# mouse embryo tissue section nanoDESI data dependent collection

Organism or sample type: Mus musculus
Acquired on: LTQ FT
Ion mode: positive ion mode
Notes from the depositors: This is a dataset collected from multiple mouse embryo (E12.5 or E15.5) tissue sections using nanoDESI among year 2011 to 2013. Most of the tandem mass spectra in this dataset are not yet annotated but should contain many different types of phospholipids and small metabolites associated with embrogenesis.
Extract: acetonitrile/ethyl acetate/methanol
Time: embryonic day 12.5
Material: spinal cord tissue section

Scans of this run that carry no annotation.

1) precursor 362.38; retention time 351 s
Main peaks, above 25% of base peak:
186.057,207.046,214.022,216.049,230.012,249.046,250.196,303.185,317.232,332.351
Other peaks, below 25%:
192.082,215.111,286.359,305.122,318.145,342.962,344.180,345.417

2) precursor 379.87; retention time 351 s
Main peaks, above 25% of base peak:
301.086
Other peaks, below 25%:
192.222,210.157,222.218,226.019,232.209,238.114,248.118,249.147,250.223,264.143,266.299,268.133,321.255,347.255,348.281,361.221,362.133

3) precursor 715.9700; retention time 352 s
Main peaks, above 25% of base peak:
376.272,588.026,655.472,656.413,657.323,671.471,699.721
Other peaks, below 25%:
625.455,627.076,639.766,654.761,657.993,669.329,670.614,676.509,691.443,696.609,697.621

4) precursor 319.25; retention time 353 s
Main peaks, above 25% of base peak:
154.182,170.121,188.050,207.148,230.061,241.066,274.151
Other peaks, below 25%:
136.166,172.078,186.111,194.218,208.169,226.234,244.143,256.259,261.134,275.194,288.185

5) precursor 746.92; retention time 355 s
Main peaks, above 25% of base peak:
560.401,583.939,605.348,686.471,703.536,704.518
Other peaks, below 25%:
387.343,463.240,491.162,506.156,606.659,622.616,628.026,647.572,687.483,711.700,714.597

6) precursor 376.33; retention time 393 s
Main peaks, above 25% of base peak:
224.147,230.077,243.923,250.179,251.219,264.330,287.177,299.948,314.927,315.994,317.097,317.921,319.263,331.094,333.198,357.070
Other peaks, below 25%:
217.070,259.959

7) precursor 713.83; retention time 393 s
Main peaks, above 25% of base peak:
362.825,375.324,534.843,575.171,584.384,614.408,627.495,637.030,653.481,654.666,655.508,666.259,669.291,670.229,671.609,694.248,696.743,697.801

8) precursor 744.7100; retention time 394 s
Main peaks, above 25% of base peak:
684.529,685.397
Other peaks, below 25%:
390.369,616.440,683.746,686.370,711.218,736.042

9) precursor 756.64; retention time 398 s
Main peaks, above 25% of base peak:
573.460,696.547,697.463
Other peaks, below 25%:
550.484,551.594,571.647,572.477,695.644,698.345,713.368

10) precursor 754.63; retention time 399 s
Main peaks, above 25% of base peak:
571.448,695.409
Other peaks, below 25%:
549.586,570.599,572.459,694.310,696.425

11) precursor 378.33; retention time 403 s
Main peaks, above 25% of base peak:
186.051,230.029,231.294,232.110,345.324
Other peaks, below 25%:
191.242,207.135,228.130,245.729,266.106,317.991,321.229,333.210,346.334,347.353,359.055,360.054,361.317

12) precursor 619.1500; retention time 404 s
Main peaks, above 25% of base peak:
374.431,392.287,419.405
Other peaks, below 25%:
262.044,376.264,399.228,405.447,431.239,432.374,446.210,455.287,471.097,545.091,557.713,561.295,573.531,574.307,600.630

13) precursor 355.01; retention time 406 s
Main peaks, above 25% of base peak:
186.049,207.151,208.087,264.177,296.160,336.243,337.308,338.125
Other peaks, below 25%:
206.155,242.168,243.997,280.289,293.196,310.265,319.353,322.236,324.285,325.235

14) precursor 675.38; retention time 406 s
Main peaks, above 25% of base peak:
338.327
Other peaks, below 25%:
303.367,615.317,643.445

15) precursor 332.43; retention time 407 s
Main peaks, above 25% of base peak:
186.071,206.191,220.133,287.039,288.072
Other peaks, below 25%:
148.033,191.114,208.219,214.250,228.085,271.759,273.135,275.317,289.299,301.134,313.006,314.059,315.187

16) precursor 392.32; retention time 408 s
Main peaks, above 25% of base peak:
149.147,262.216,361.274,374.332
Other peaks, below 25%:
167.064,232.068,236.268,244.106,250.315,264.233,276.268,278.249,279.020,280.037,331.970,347.139,348.163,362.248

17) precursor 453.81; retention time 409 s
Main peaks, above 25% of base peak:
266.116,294.153,295.272,307.277,336.090,338.195,354.365,378.362,390.348,395.367,396.434,407.387,421.979,423.225,424.256,434.372,435.516,436.476

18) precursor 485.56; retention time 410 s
Main peaks, above 25% of base peak:
360.380,441.110,466.726
Other peaks, below 25%:
182.123,246.992,352.265,354.017,372.385,409.214,410.942,412.139,413.405,426.974,439.385,455.207,457.488,465.769,467.469

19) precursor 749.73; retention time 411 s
Main peaks, above 25% of base peak:
364.295,457.503,577.590,580.697,672.715,689.535,691.406,703.419,704.519,705.618,706.586,707.384,710.751,716.260,717.468,718.689,734.150
Other peaks, below 25%:
614.713

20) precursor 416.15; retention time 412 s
Main peaks, above 25% of base peak:
302.115,303.309,304.275,316.129,327.349,333.079,337.879,355.201,356.136,357.164,371.036,372.093,383.191,399.313
Other peaks, below 25%:
297.359,300.066,358.003,379.374

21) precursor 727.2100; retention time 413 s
Main peaks, above 25% of base peak:
649.778,666.409,667.407,668.390
Other peaks, below 25%:
388.462,542.696,543.416,637.441,650.728,664.552,681.574,682.613,683.416,686.096,690.744,693.826,706.263,713.800

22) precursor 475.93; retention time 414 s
Main peaks, above 25% of base peak:
194.226,376.457,399.417,415.368,417.478,430.493,446.521,457.162,457.986,458.662
Other peaks, below 25%:
337.229,362.372,391.348,429.275,431.287,440.350,444.334,459.542

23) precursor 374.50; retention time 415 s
Main peaks, above 25% of base peak:
216.259,228.100,245.996,255.306,261.149,270.856,272.001,273.317,284.281,312.789,315.105,315.923,329.078,341.258,345.391,355.334,356.281,358.342

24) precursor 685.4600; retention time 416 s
Main peaks, above 25% of base peak:
319.254,377.330,394.681,439.112,608.681,625.272,626.574,634.921,652.077,661.234,667.374,668.374,669.253,670.664,674.124,678.038

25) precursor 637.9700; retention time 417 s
Main peaks, above 25% of base peak:
294.324,349.049,606.459,611.983,619.049,622.877

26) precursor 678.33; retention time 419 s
Main peaks, above 25% of base peak:
338.302,339.314
Other peaks, below 25%:
393.805,423.257,480.477,617.293,632.502,650.026,659.768,660.837

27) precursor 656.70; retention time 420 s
Main peaks, above 25% of base peak:
262.094,333.915,340.928,350.748,386.839,531.368,543.533,596.760,597.497,623.839,635.120,636.552,646.201

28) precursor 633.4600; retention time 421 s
Main peaks, above 25% of base peak:
375.943,404.422,409.115,433.651,435.952,438.033,484.884,502.045,542.018,549.235,573.202,586.488,600.647,609.054,614.741,615.518,621.344

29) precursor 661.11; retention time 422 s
Main peaks, above 25% of base peak:
363.314,373.306,376.264,388.843,406.784,503.220,512.822,529.483,559.183,588.027,599.400,601.288,615.310,627.317,640.663,641.962,648.583,652.462

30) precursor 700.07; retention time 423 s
Main peaks, above 25% of base peak:
360.327,361.376,362.406,641.474
Other peaks, below 25%:
329.859,374.220,515.483,517.551,536.605,552.606,568.115,574.364,639.221,640.439,664.615,680.493,682.939,683.690

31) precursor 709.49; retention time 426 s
Main peaks, above 25% of base peak:
368.700,409.220,421.276,523.198,561.255,562.567,578.049,649.177,651.330,660.034,663.285,664.158,670.090,675.554,677.481,682.468,697.638,707.473

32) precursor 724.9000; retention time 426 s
Main peaks, above 25% of base peak:
386.177,599.526,666.567,681.584
Other peaks, below 25%:
364.351,385.286,540.326,542.570,600.411,602.007,663.442,664.425,665.577,691.428,706.159,707.327,709.583,712.946

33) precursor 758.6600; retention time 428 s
Main peaks, above 25% of base peak:
698.435,699.396
Other peaks, below 25%:
449.487,503.255,552.550,571.519,573.507,574.536,575.529,697.458,700.076,714.280,715.414

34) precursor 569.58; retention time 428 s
Main peaks, above 25% of base peak:
524.359,525.186,526.207
Other peaks, below 25%:
180.152,311.304,396.453,400.322,405.026,421.098,427.066,478.315,481.249,509.167,537.602,550.297,551.279,552.130,559.479

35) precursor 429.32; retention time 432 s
Main peaks, above 25% of base peak:
268.206,316.848,325.191,352.260,353.069,369.217,370.130,370.990,392.271,397.293,410.276,411.278
Other peaks, below 25%:
151.137,259.235,340.409,345.166,357.101,372.242

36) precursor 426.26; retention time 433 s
Main peaks, above 25% of base peak:
237.135,238.070,239.117,265.107,266.096,267.136
Other peaks, below 25%:
223.171,224.280,268.163,281.981,283.159,310.140,311.210,365.186,367.157,368.344,379.318,408.465

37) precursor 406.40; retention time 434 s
Main peaks, above 25% of base peak:
248.247,266.140,376.302
Other peaks, below 25%:
236.290,250.251,267.265,278.293,304.322,318.265,345.300,346.227,347.231,348.186,360.216,361.277,387.319,388.387,389.120

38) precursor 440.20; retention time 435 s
Main peaks, above 25% of base peak:
315.251,407.320,408.328
Other peaks, below 25%:
250.137,251.190,266.137,280.130,294.251,309.133,338.118,362.418,381.356,382.396,383.240,409.245,421.503,422.397,423.405

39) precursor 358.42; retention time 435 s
Main peaks, above 25% of base peak:
229.291,297.262,299.103,313.297,321.172,325.306,327.799,339.256,340.307,341.297
Other peaks, below 25%:
186.151,246.246,271.113,275.182,311.288,313.970,315.169,351.164

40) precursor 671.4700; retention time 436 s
Main peaks, above 25% of base peak:
360.362,361.409,392.806,593.753,594.821,611.299,612.571,613.433,626.125,626.892,640.219,653.431,655.489
Other peaks, below 25%:
349.965,518.558,582.270,633.102,652.263

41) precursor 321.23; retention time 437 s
Main peaks, above 25% of base peak:
261.137,263.064,276.928,290.309,303.217
Other peaks, below 25%:
163.060,191.102,208.061,209.187,240.956,241.963,243.109,245.027,247.146,275.999,279.227,288.229,302.177

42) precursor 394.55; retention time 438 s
Main peaks, above 25% of base peak:
262.119,263.243,335.290,363.359,375.315
Other peaks, below 25%:
206.212,223.199,264.195,265.260,277.170,281.135,334.299,336.157,350.115,361.218,362.368,376.266,377.260

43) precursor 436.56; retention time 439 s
Main peaks, above 25% of base peak:
321.207,360.102,372.409,377.270,389.300,390.309,391.466,403.290,404.247,405.281,406.337,417.263,418.253,419.206
Other peaks, below 25%:
294.320,346.247,376.209,378.286

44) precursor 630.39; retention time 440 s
Main peaks, above 25% of base peak:
373.011,378.922,395.841,427.764,428.982,552.860,554.090,567.230,569.507,571.515,584.001,585.269,597.243,599.482,609.686,611.492,612.962

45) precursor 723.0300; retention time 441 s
Main peaks, above 25% of base peak:
385.307,663.456,664.497
Other peaks, below 25%:
413.380,598.471,599.616,645.764,646.693,662.309,673.948,678.114,679.010,688.509,689.617,690.478,691.593,703.691,705.806

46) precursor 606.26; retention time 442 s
Main peaks, above 25% of base peak:
329.940,362.841,373.211,374.223,438.350,473.791,529.713,545.263,547.269,560.182,561.427,562.329,563.383,593.892
Other peaks, below 25%:
437.328

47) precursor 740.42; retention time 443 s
Main peaks, above 25% of base peak:
599.617,614.494,680.673,681.610,696.456,697.468
Other peaks, below 25%:
319.752,441.445,566.720,571.564,594.172,645.616,695.604,705.844,714.696,723.810,727.680

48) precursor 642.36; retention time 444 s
Main peaks, above 25% of base peak:
329.651,351.230,393.743,421.207,583.288,596.339,615.641,617.345,618.059,620.401,623.517,624.435,627.433,630.426

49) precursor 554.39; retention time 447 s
Main peaks, above 25% of base peak:
313.254,413.268,510.092,511.409
Other peaks, below 25%:
314.329,390.077,406.371,407.118,408.088,412.260,464.357,495.518,507.339,521.269,522.248,523.335,536.437,537.296

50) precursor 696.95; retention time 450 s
Main peaks, above 25% of base peak:
311.284,380.391,423.263,525.207,527.496,566.044,567.118,578.313,613.893,619.439,620.184,642.493,652.648,663.681,665.598,678.648,686.000,695.443

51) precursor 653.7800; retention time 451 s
Main peaks, above 25% of base peak:
284.121,346.836,389.423,393.423,400.145,424.465,427.656,576.587,577.670,585.711,608.406,610.349,622.458,623.840,634.375,635.469,639.524,641.038

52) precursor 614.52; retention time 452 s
Main peaks, above 25% of base peak:
345.106,365.453,413.885,469.876,494.666,512.685,537.802,539.249,555.444,556.664,568.282,577.117,581.410,585.398,595.545,596.664,597.532,599.967

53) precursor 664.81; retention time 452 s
Main peaks, above 25% of base peak:
327.267,379.460,385.993,459.944,587.822,588.965,603.555,605.303,606.414,607.282,608.289,619.624,630.050,631.659,633.136,646.439,647.453,663.273

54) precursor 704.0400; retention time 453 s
Main peaks, above 25% of base peak:
366.448,626.927,627.738,643.207,644.685,645.317,671.363,672.521
Other peaks, below 25%:
365.297,371.727,521.651,630.670,643.978,678.690,680.896,685.611,687.009,702.529

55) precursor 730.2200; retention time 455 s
Main peaks, above 25% of base peak:
669.376,670.466
Other peaks, below 25%:
376.466,392.414,473.270,478.486,523.737,545.481,546.510,642.586,650.208,652.930,661.059,671.421,686.673,688.193,699.482,711.371

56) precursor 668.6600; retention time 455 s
Main peaks, above 25% of base peak:
329.163,330.392,371.066,391.407,411.258,438.326,442.759,471.224,547.193,577.013,596.563,615.694,629.088,633.483,637.284,642.336,649.311,651.854

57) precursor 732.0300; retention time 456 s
Main peaks, above 25% of base peak:
671.367
Other peaks, below 25%:
395.136,532.837,549.548,632.262,655.033,656.165,670.686,672.279,673.593,685.044,688.493,692.935,698.812,699.610,701.644,710.009,714.312

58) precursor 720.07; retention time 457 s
Main peaks, above 25% of base peak:
441.475,577.436,578.625,643.096,643.969,659.464,660.580,661.390,675.256,687.397,689.530
Other peaks, below 25%:
465.988,600.509,627.256,658.739,686.743,688.536,701.416

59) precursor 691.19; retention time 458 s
Main peaks, above 25% of base peak:
265.724,376.855,413.458,429.802,630.568,631.435,659.553,671.287,673.686,689.493
Other peaks, below 25%:
351.122,371.027,410.895,508.330,532.519,629.683,672.210,677.656

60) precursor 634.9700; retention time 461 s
Main peaks, above 25% of base peak:
362.949,390.377,404.953,423.767,435.723,451.785,458.439,573.506,585.719,589.312,591.322,598.064,602.300,603.707,615.397,617.091

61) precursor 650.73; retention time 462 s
Main peaks, above 25% of base peak:
351.699,374.105,396.149,406.448,518.490,548.685,573.853,574.731,581.403,582.687,589.496,591.310,605.217,617.377,619.512,631.582,633.579

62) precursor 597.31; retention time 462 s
Main peaks, above 25% of base peak:
387.089,409.100,435.200,436.316,456.996,521.172,552.197,579.271
Other peaks, below 25%:
417.492,453.148,470.877,484.001,506.033,520.267,553.123,563.871,567.205,578.523

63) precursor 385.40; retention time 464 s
Main peaks, above 25% of base peak:
273.213,287.181,324.216,339.311,367.209
Other peaks, below 25%:
226.275,264.940,267.113,306.146,307.185,325.134,326.180,327.218,349.192,350.343,353.245,354.253,366.246

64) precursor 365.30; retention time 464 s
Main peaks, above 25% of base peak:
126.108,203.143,262.205,307.262,321.253,333.236,347.233
Other peaks, below 25%:
185.170,194.244,195.153,246.973,248.099,305.201,306.181,310.349,320.278,334.289,348.317

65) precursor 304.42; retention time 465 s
Main peaks, above 25% of base peak:
135.153,175.140,191.189,192.201,205.243,215.265,244.156,245.063,247.204,260.035,261.192,271.300,272.266,273.227,285.253,286.326,287.200
Other peaks, below 25%:
229.244

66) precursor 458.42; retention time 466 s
Main peaks, above 25% of base peak:
332.955,345.166,382.330,399.406,429.328,439.228,440.262,441.150
Other peaks, below 25%:
210.224,289.184,313.331,326.954,375.260,397.308,415.208,425.274,430.517,448.525

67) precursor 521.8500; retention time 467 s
Main peaks, above 25% of base peak:
349.269,350.409,362.205,363.143,374.172,375.200,393.031,407.700,447.375,460.900,463.458,464.267,475.990,477.247,477.994,490.469,503.345,504.365

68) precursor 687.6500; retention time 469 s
Main peaks, above 25% of base peak:
312.744,374.157,385.160,388.749,391.315,399.367,400.457,408.678,416.097,416.894,518.166,626.689,628.458,629.375,655.666,670.498

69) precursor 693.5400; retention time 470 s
Main peaks, above 25% of base peak:
344.951,358.824,362.729,365.297,398.840,414.103,426.879,458.268,465.360,568.366,633.503,634.362,635.318,659.530,660.894,661.522,674.591,681.108

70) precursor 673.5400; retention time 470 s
Main peaks, above 25% of base peak:
613.323,614.335
Other peaks, below 25%:
336.364,376.425,377.676,405.694,435.535,489.443,491.381,503.304,525.391,527.134,597.213,615.382,627.323,635.983,655.176,656.460

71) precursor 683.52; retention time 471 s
Main peaks, above 25% of base peak:
283.214,311.334,337.213,372.422,419.007,428.292,443.727,553.273,557.675,570.995,607.995,609.491,621.277,624.865,625.565,636.406,639.501,664.633

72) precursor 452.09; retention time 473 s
Main peaks, above 25% of base peak:
265.161,306.199,323.045,335.220,340.277,352.372,361.744,376.049,390.731,392.680,393.319,394.248,406.887,419.315,422.420,433.384,434.485,435.360

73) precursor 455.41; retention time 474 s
Main peaks, above 25% of base peak:
250.249,266.105,267.152,396.374,423.392,424.418,436.392,437.331
Other peaks, below 25%:
295.176,329.217,338.171,343.397,378.346,397.459,406.466,408.371,411.264,412.247

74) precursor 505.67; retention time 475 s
Main peaks, above 25% of base peak:
250.273,333.668,427.319,428.727,430.135,432.352,437.350,445.234,446.297,447.246,448.373,459.323,461.014,462.135,474.290,486.536,487.419,488.350
